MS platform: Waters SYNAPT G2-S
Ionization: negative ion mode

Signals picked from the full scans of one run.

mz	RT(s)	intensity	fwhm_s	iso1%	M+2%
399.0136	791	3.6e3	19	-	-
372.9989	791	3.3e3	37	-	-
165.0203	791	2.8e3	32	-	-
451.0316	793	4.6e3	17	-	-
315.1652	793	3.2e3	19	-	-
338.0295	793	2.5e3	34	-	-
597.0390	793	2.3e3	21	-	-
577.0818	793	2.3e3	21	-	-
337.9879	793	2.1e3	11	-	-
135.0286	793	2.1e3	15	-	-
216.9848	795	7.4e3	86	-	-
300.9895	795	3.9e3	13	-	-
356.1580	795	3.1e3	34	-	-
122.0314	795	2.3e3	15	-	-
166.0631	795	1.9e3	21	-	-
250.9999	797	3.0e3	21	-	-
349.0100	797	2.8e3	15	-	-
387.0333	797	2.6e3	25	-	-
189.0163	797	2.4e3	17	-	-
211.0091	800	4.8e3	21	-	-
203.0277	800	4.0e3	27	-	-
312.8356	800	2.9e3	15	-	-
166.0514	800	2.8e3	17	-	-
223.0964	800	2.8e3	13	-	-
607.0885	800	2.7e3	17	-	-
492.9877	800	2.1e3	19	-	-
124.9518	800	1.8e3	21	-	-
351.2143	802	7.3e3	21	-	-
342.9897	802	5.1e3	13	-	-
174.9916	802	3.7e3	11	-	-
134.0385	802	2.4e3	11	-	-
193.0334	804	7.6e3	44	-	-
151.0413	804	3.7e3	23	-	-
209.0784	804	3.6e3	38	-	-
331.1148	804	2.6e3	19	-	-
177.0413	804	2.5e3	12	-	-
267.0029	806	7.3e3	23	-	-
220.9990	806	4.2e3	15	-	-
376.0454	806	4.0e3	19	-	-
324.0319	806	3.6e3	27	-	-
